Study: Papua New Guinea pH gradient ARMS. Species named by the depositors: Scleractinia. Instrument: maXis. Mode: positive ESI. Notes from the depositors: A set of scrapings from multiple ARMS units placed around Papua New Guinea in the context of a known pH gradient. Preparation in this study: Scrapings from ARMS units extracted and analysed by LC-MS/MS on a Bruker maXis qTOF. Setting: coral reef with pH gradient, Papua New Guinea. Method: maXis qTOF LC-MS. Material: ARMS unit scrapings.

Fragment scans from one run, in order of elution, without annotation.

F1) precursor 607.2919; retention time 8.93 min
607.292 ... 1000
200.954 ... 774
336.934 ... 213
547.267 ... 126
605.400 ... 123
261.156 ... 107
516.241 ... 105
194.121 ... 102
128.960 ... 100
333.952 ... 100
226.952 ... 99
150.816 ... 92
263.160 ... 92
263.195 ... 90
142.939 ... 89
548.278 ... 89
158.964 ... 82
352.253 ... 82
405.917 ... 82
132.964 ... 81
310.941 ... 81
548.364 ... 81
184.074 ... 78
203.229 ... 71
293.178 ... 71
515.227 ... 71
268.944 ... 68
337.935 ... 66
465.206 ... 63
604.388 ... 61
378.912 ... 60
604.491 ... 58
471.369 ... 57
231.169 ... 55
460.215 ... 55
265.961 ... 53

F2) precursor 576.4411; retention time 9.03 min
404.426 ... 1000
422.436 ... 943
405.431 ... 358
576.433 ... 252
423.454 ... 210
576.442 ... 197
573.391 ... 163
155.009 ... 140
106.950 ... 131
142.030 ... 125
373.223 ... 123
182.063 ... 117
200.957 ... 114
503.416 ... 114
124.016 ... 110
329.241 ... 108
382.745 ... 108
198.053 ... 106
243.944 ... 104
336.930 ... 104
505.352 ... 104
239.941 ... 102
121.097 ... 100
220.939 ... 100
558.427 ... 100
109.102 ... 97
137.127 ... 97
226.955 ... 97
294.318 ... 97
476.886 ... 93
502.429 ... 93
244.974 ... 91
470.251 ... 91
503.381 ... 89
355.247 ... 87
406.418 ... 87

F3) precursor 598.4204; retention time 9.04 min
555.378 ... 1000
556.376 ... 415
176.994 ... 276
195.005 ... 170
557.380 ... 142
598.416 ... 142
537.354 ... 137
226.956 ... 135
538.357 ... 89
120.963 ... 82
507.378 ... 78
283.252 ... 74
536.361 ... 73
310.910 ... 71
340.350 ... 71
362.971 ... 70
362.930 ... 68
200.958 ... 67
146.002 ... 66
580.393 ... 64
330.239 ... 62
216.935 ... 60
384.218 ... 59
539.355 ... 59
425.207 ... 57
524.107 ... 57
456.359 ... 55
558.393 ... 53
400.478 ... 52
531.372 ... 52
563.479 ... 52
556.880 ... 49
459.357 ... 47
481.386 ... 47
329.241 ... 45
560.365 ... 45

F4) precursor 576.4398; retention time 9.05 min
404.427 ... 1000
422.432 ... 396
576.441 ... 381
405.430 ... 311
423.433 ... 307
155.015 ... 285
573.378 ... 155
558.415 ... 130
502.398 ... 118
142.028 ... 102
559.433 ... 101
156.017 ... 93
431.293 ... 88
422.384 ... 86
368.196 ... 83
97.101 ... 82
98.985 ... 80
200.946 ... 77
323.159 ... 74
307.899 ... 73
424.429 ... 73
355.274 ... 70
471.179 ... 70
336.941 ... 69
406.435 ... 69
537.172 ... 69
173.035 ... 67
279.280 ... 67
329.241 ... 67
95.086 ... 66
112.111 ... 64
165.166 ... 64
197.980 ... 63
278.293 ... 63
465.236 ... 63
516.865 ... 63

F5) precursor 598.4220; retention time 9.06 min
555.379 ... 1000
176.994 ... 365
556.381 ... 332
598.422 ... 160
158.961 ... 89
145.997 ... 75
537.377 ... 73
120.966 ... 70
265.957 ... 66
309.171 ... 65
458.406 ... 65
557.388 ... 64
466.288 ... 62
338.938 ... 61
581.391 ... 60
173.072 ... 56
559.333 ... 56
190.926 ... 53
213.996 ... 53
538.375 ... 53
196.008 ... 51
201.963 ... 51
129.984 ... 49
208.029 ... 49
195.005 ... 48
208.124 ... 48
473.302 ... 48
200.948 ... 46
555.223 ... 45
521.322 ... 44
582.447 ... 44
539.381 ... 43
242.922 ... 41
475.419 ... 40
540.383 ... 40

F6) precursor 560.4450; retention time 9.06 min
542.430 ... 1000
543.435 ... 510
182.059 ... 274
200.955 ... 243
355.254 ... 225
544.447 ... 191
486.411 ... 135
97.101 ... 124
540.424 ... 117
158.964 ... 112
487.421 ... 104
164.042 ... 103
275.155 ... 103
126.034 ... 99
347.288 ... 96
226.953 ... 94
424.197 ... 94
451.293 ... 94
557.438 ... 94
121.009 ... 92
146.984 ... 92
137.129 ... 88
501.302 ... 88
542.527 ... 88
352.914 ... 85
488.415 ... 83
516.376 ... 83
294.178 ... 81
515.364 ... 79
544.132 ... 77
401.402 ... 72
499.401 ... 72
557.495 ... 72
540.262 ... 70
135.024 ... 67
475.335 ... 61

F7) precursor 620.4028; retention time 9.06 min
620.399 ... 1000
559.353 ... 622
226.954 ... 404
560.353 ... 272
167.979 ... 234
128.067 ... 189
200.952 ... 183
340.358 ... 176
532.372 ... 176
158.960 ... 167
524.175 ... 157
561.362 ... 154
165.161 ... 147
103.013 ... 144
226.138 ... 141
355.259 ... 141
485.240 ... 141
618.492 ... 141
488.406 ... 131
521.294 ... 131
216.940 ... 128
336.930 ... 128
351.006 ... 128
401.402 ... 128
406.964 ... 128
451.254 ... 128
483.195 ... 128
374.924 ... 125
478.438 ... 125
416.876 ... 119
249.159 ... 112
472.913 ... 112
483.466 ... 112
340.909 ... 109
503.309 ... 109
578.400 ... 109

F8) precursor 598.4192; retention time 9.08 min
555.379 ... 1000
556.383 ... 493
176.992 ... 336
557.397 ... 187
537.372 ... 169
598.419 ... 147
200.954 ... 132
521.318 ... 93
195.008 ... 75
264.968 ... 70
137.097 ... 64
430.926 ... 64
451.288 ... 58
158.963 ... 57
207.051 ... 57
435.844 ... 57
558.396 ... 57
239.966 ... 56
539.372 ... 56
242.938 ... 55
220.933 ... 54
123.939 ... 53
217.953 ... 53
389.247 ... 53
538.398 ... 53
396.184 ... 52
506.354 ... 52
543.399 ... 52
90.976 ... 51
145.998 ... 50
190.926 ... 50
272.918 ... 50
475.318 ... 48
209.130 ... 46
216.920 ... 46
492.929 ... 46

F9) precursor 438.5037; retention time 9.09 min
438.504 ... 1000
357.137 ... 131
242.291 ... 100
267.117 ... 94
214.255 ... 85
295.233 ... 80
245.033 ... 73
436.143 ... 71
303.147 ... 69
289.185 ... 56
435.312 ... 33

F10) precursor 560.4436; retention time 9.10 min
542.435 ... 1000
182.056 ... 272
543.438 ... 252
164.047 ... 118
126.029 ... 100
352.305 ... 97
544.438 ... 95
158.961 ... 84
486.468 ... 81
298.910 ... 80
165.030 ... 76
404.422 ... 74
288.930 ... 73
540.479 ... 73
356.253 ... 72
408.881 ... 67
134.998 ... 66
226.950 ... 66
515.282 ... 65
135.028 ... 63
503.219 ... 63
486.405 ... 62
558.462 ... 59
543.143 ... 56
108.019 ... 55
355.251 ... 55
361.278 ... 55
438.335 ... 55
535.275 ... 53
503.250 ... 50
527.227 ... 49
293.140 ... 45
547.595 ... 45
404.094 ... 41

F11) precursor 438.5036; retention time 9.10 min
438.502 ... 1000
196.033 ... 63
221.152 ... 54
270.313 ... 53
186.220 ... 51
303.122 ... 48
214.266 ... 40
341.213 ... 38
287.198 ... 36
225.070 ... 34
372.158 ... 32
208.129 ... 30
242.280 ... 20

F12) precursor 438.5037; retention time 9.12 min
438.502 ... 1000
301.209 ... 91
270.317 ... 66
174.959 ... 59
214.253 ... 56
230.017 ... 51
225.073 ... 50
200.955 ... 47
127.145 ... 46
226.961 ... 45
184.081 ... 42
377.197 ... 42
371.160 ... 41
436.312 ... 41
381.208 ... 37
217.923 ... 31
435.174 ... 21

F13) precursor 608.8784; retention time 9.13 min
200.953 ... 1000
226.954 ... 184
336.931 ... 169
606.419 ... 140
404.926 ... 132
241.113 ... 123
607.281 ... 117
193.160 ... 107
547.683 ... 102
158.959 ... 98
228.953 ... 98
265.960 ... 98
268.928 ... 98
348.044 ... 98
378.926 ... 98
605.410 ... 98
317.889 ... 96
511.377 ... 94
514.889 ... 94
239.965 ... 90
184.071 ... 86
313.166 ... 86
604.402 ... 86
298.119 ... 84
122.946 ... 82
202.956 ... 82
438.493 ... 82
472.895 ... 82
275.098 ... 80
310.941 ... 79
551.463 ... 79
184.197 ... 77
270.104 ... 73
523.295 ... 73
573.833 ... 69
164.085 ... 67

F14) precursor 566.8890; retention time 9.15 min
226.952 ... 1000
158.965 ... 389
175.149 ... 331
362.926 ... 123
105.071 ... 112
225.172 ... 112
95.088 ... 97
259.204 ... 97
301.196 ... 94
133.102 ... 93
262.173 ... 93
131.083 ... 91
223.149 ... 91
297.227 ... 88
174.142 ... 85
242.175 ... 85
186.145 ... 82
483.191 ... 82
173.138 ... 81
179.138 ... 81
366.922 ... 81
476.370 ... 81
564.339 ... 79
143.084 ... 78
337.266 ... 78
545.377 ... 76
189.135 ... 74
219.018 ... 74
255.219 ... 74
294.868 ... 74
345.219 ... 74
355.270 ... 74
376.263 ... 74
549.195 ... 74
183.118 ... 73
244.186 ... 73

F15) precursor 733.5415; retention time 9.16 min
393.297 ... 1000
733.549 ... 488
394.299 ... 353
226.952 ... 185
200.952 ... 103
294.940 ... 93
336.934 ... 93
472.892 ... 93
343.269 ... 92
395.296 ... 92
360.334 ... 90
292.746 ... 88
399.233 ... 87
420.913 ... 87
393.062 ... 85
362.918 ... 82
243.950 ... 80
253.875 ... 80
158.964 ... 75
393.164 ... 75
396.316 ... 73
634.843 ... 67
361.218 ... 63
419.196 ... 63
625.859 ... 63
665.445 ... 63
184.078 ... 62
310.910 ... 62
449.410 ... 62
660.393 ... 60
395.316 ... 57
731.338 ... 57
485.868 ... 55
623.268 ... 55
417.787 ... 53
632.754 ... 53

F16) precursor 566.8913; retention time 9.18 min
226.952 ... 1000
158.963 ... 280
362.930 ... 110
145.101 ... 106
272.199 ... 106
141.019 ... 96
157.120 ... 86
189.165 ... 85
271.114 ... 83
259.205 ... 80
273.873 ... 80
107.084 ... 79
201.166 ... 79
314.902 ... 79
242.926 ... 76
118.077 ... 75
532.346 ... 75
90.974 ... 73
206.116 ... 73
249.157 ... 73
105.108 ... 72
197.133 ... 72
227.967 ... 72
318.245 ... 70
443.326 ... 70
217.102 ... 69
296.929 ... 69
239.184 ... 68
211.153 ... 66
234.184 ... 66
260.209 ... 66
229.105 ... 65
175.145 ... 63
176.993 ... 63
184.068 ... 62
489.437 ... 62

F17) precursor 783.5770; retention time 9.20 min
393.298 ... 1000
413.265 ... 439
394.300 ... 338
414.268 ... 149
395.305 ... 52
226.969 ... 45
410.273 ... 42

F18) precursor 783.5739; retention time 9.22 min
393.298 ... 1000
413.264 ... 650
394.296 ... 283
414.270 ... 150
393.345 ... 103
415.277 ... 78
184.073 ... 70
378.925 ... 63
395.303 ... 61
514.890 ... 61
226.949 ... 58
512.928 ... 45

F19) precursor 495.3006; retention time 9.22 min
495.297 ... 1000
226.949 ... 581
158.963 ... 382
220.936 ... 223
157.084 ... 205
90.975 ... 199
185.078 ... 165
216.937 ... 165
480.271 ... 165
493.228 ... 162
242.921 ... 153
381.300 ... 150
493.307 ... 150
294.952 ... 125
492.344 ... 125
378.910 ... 122
287.207 ... 119
223.916 ... 110
358.864 ... 110
361.315 ... 110
155.185 ... 101
458.234 ... 98
486.988 ... 73
413.173 ... 55

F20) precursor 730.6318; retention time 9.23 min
393.297 ... 1000
200.954 ... 206
395.320 ... 201
184.073 ... 186
394.300 ... 174
226.948 ... 153
394.333 ... 140
458.004 ... 131
216.925 ... 125
399.207 ... 125
485.874 ... 117
685.135 ... 117
339.183 ... 110
396.837 ... 110
405.931 ... 106
446.901 ... 106
625.862 ... 106
414.262 ... 104
158.963 ... 100
661.415 ... 100
684.474 ... 100
370.907 ... 97
458.852 ... 97
611.792 ... 97
283.979 ... 93
430.915 ... 93
129.981 ... 89
265.979 ... 89
430.994 ... 89
509.110 ... 89
322.872 ... 87
472.898 ... 83
672.190 ... 83
687.231 ... 83
397.059 ... 81
411.883 ... 81

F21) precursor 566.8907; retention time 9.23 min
226.952 ... 1000
158.964 ... 380
173.077 ... 130
227.956 ... 110
282.321 ... 108
109.105 ... 102
393.292 ... 78
143.086 ... 75
149.131 ... 70
211.151 ... 70
159.124 ... 69
121.101 ... 67
131.089 ... 67
294.935 ... 66
362.937 ... 63
565.363 ... 62
384.256 ... 60
351.263 ... 59
564.266 ... 59
564.411 ... 59
563.325 ... 56
269.316 ... 55
228.956 ... 53
496.313 ... 49
469.421 ... 48
410.282 ... 47
241.190 ... 45
184.889 ... 43
282.267 ... 41
413.258 ... 41

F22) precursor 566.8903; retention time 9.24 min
226.952 ... 1000
158.963 ... 457
149.092 ... 227
197.130 ... 110
351.140 ... 110
145.105 ... 107
362.930 ... 105
264.181 ... 96
289.191 ... 94
390.311 ... 92
319.232 ... 88
233.079 ... 87
131.990 ... 83
161.058 ... 79
310.927 ... 78
117.070 ... 72
499.365 ... 72
271.207 ... 67
520.291 ... 67
227.966 ... 65
531.481 ... 65
389.313 ... 63
297.099 ... 60
236.133 ... 58
184.110 ... 56
173.095 ... 52
297.254 ... 52
318.919 ... 49

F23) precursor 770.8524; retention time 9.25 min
226.952 ... 1000
362.928 ... 580
430.905 ... 310
413.261 ... 267
184.073 ... 203
158.964 ... 164
161.131 ... 161
227.951 ... 159
430.966 ... 159
563.336 ... 146
388.850 ... 138
311.931 ... 133
295.934 ... 131
294.937 ... 128
587.235 ... 118
150.132 ... 115
470.410 ... 115
515.869 ... 115
545.855 ... 115
567.913 ... 115
612.867 ... 115
637.251 ... 113
480.359 ... 110
667.843 ... 110
408.221 ... 105
498.893 ... 105
651.858 ... 103
218.914 ... 100
366.281 ... 100
451.241 ... 100
675.921 ... 100
472.898 ... 97
431.057 ... 95
436.350 ... 95
702.846 ... 95
705.519 ... 95

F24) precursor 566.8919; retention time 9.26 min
226.952 ... 1000
158.964 ... 345
564.391 ... 132
227.955 ... 125
520.301 ... 88
200.952 ... 85
360.320 ... 84
140.957 ... 80
223.137 ... 76
184.070 ... 74
184.895 ... 71
250.877 ... 71
296.980 ... 71
173.077 ... 70
462.339 ... 70
359.888 ... 64
431.261 ... 63
121.099 ... 60
278.198 ... 60
294.950 ... 60
104.105 ... 58
149.137 ... 56
524.796 ... 53
297.220 ... 51
505.406 ... 51
341.210 ... 50
447.273 ... 50
519.221 ... 48
261.169 ... 47
136.085 ... 46
527.370 ... 41

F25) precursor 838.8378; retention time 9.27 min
430.918 ... 1000
226.949 ... 582
362.927 ... 366
431.923 ... 194
268.270 ... 186
418.255 ... 186
294.947 ... 162
242.919 ... 154
462.892 ... 154
557.885 ... 146
701.461 ... 140
498.883 ... 137
631.298 ... 135
363.934 ... 121
532.364 ... 119
578.851 ... 119
394.305 ... 111
702.853 ... 111
769.320 ... 105
836.727 ... 105
360.318 ... 102
647.152 ... 100
227.958 ... 97
502.323 ... 97
634.877 ... 97
336.926 ... 94
600.842 ... 94
718.798 ... 92
817.849 ... 92
734.905 ... 89
228.960 ... 86
393.298 ... 86
653.512 ... 86
771.309 ... 86
158.969 ... 84
432.920 ... 84

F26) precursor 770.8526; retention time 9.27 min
226.951 ... 1000
362.927 ... 631
430.913 ... 374
184.076 ... 204
228.963 ... 172
150.127 ... 148
190.058 ... 146
121.973 ... 137
173.077 ... 135
399.197 ... 132
399.296 ... 130
528.065 ... 125
104.107 ... 121
393.294 ... 121
431.926 ... 121
567.895 ... 121
380.289 ... 118
768.586 ... 118
367.063 ... 114
313.276 ... 107
277.140 ... 104
397.283 ... 104
498.900 ... 104
364.277 ... 102
637.313 ... 102
227.976 ... 100
294.942 ... 97
385.233 ... 97
292.208 ... 95
352.892 ... 93
437.204 ... 93
604.188 ... 93
703.371 ... 93
636.539 ... 88
430.959 ... 86
570.882 ... 86

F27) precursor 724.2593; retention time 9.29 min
683.234 ... 1000
686.239 ... 410
226.953 ... 395
684.233 ... 323
685.238 ... 250
451.251 ... 169
404.915 ... 167
336.927 ... 156
451.188 ... 152
200.950 ... 133
409.147 ... 133
158.967 ... 125
452.279 ... 118
541.203 ... 112
313.213 ... 110
386.207 ... 108
452.199 ... 108
474.711 ... 106
113.070 ... 104
683.104 ... 102
353.207 ... 99
413.252 ... 99
385.214 ... 95
393.287 ... 95
430.925 ... 95
472.899 ... 95
226.003 ... 93
317.901 ... 93
684.889 ... 93
518.356 ... 89
447.909 ... 87
608.879 ... 87
686.760 ... 87
265.964 ... 85
307.187 ... 85
362.934 ... 85

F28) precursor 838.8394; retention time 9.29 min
226.951 ... 1000
430.914 ... 917
362.930 ... 574
393.296 ... 307
294.939 ... 267
498.902 ... 264
431.912 ... 221
394.294 ... 187
474.317 ... 169
572.839 ... 166
336.930 ... 163
566.900 ... 153
227.958 ... 150
610.934 ... 150
397.009 ... 144
158.962 ... 141
491.221 ... 132
553.186 ... 132
624.859 ... 129
731.494 ... 129
643.286 ... 126
770.768 ... 126
184.078 ... 123
768.355 ... 117
773.527 ... 117
228.972 ... 114
434.922 ... 114
632.874 ... 114
129.998 ... 110
363.214 ... 110
650.862 ... 110
670.904 ... 110
447.261 ... 107
634.859 ... 107
463.389 ... 104
767.467 ... 104

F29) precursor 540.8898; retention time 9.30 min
200.955 ... 1000
226.960 ... 225
129.989 ... 212
135.003 ... 206
472.239 ... 163
206.116 ... 160
228.960 ... 157
497.301 ... 154
379.238 ... 141
243.975 ... 129
240.200 ... 126
227.961 ... 123
538.613 ... 123
537.584 ... 117
378.912 ... 114
339.008 ... 111
425.318 ... 111
174.954 ... 108
198.976 ... 108
483.327 ... 108
491.371 ... 108
201.957 ... 105
197.975 ... 102
132.985 ... 95
223.090 ... 95
471.224 ... 49
499.260 ... 49

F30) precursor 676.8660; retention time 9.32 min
404.915 ... 1000
226.954 ... 427
336.928 ... 326
472.897 ... 309
404.953 ... 248
537.801 ... 228
200.957 ... 222
158.968 ... 215
317.142 ... 182
438.499 ... 176
339.141 ... 173
305.217 ... 169
266.961 ... 163
228.993 ... 160
288.110 ... 160
624.850 ... 156
636.399 ... 156
375.939 ... 153
326.122 ... 147
583.900 ... 147
344.882 ... 143
362.915 ... 143
270.982 ... 134
430.918 ... 134
498.886 ... 134
475.210 ... 130
673.474 ... 130
227.967 ... 124
498.918 ... 124
540.897 ... 124
675.288 ... 121
516.920 ... 117
249.169 ... 111
406.957 ... 111
473.919 ... 107
405.974 ... 104
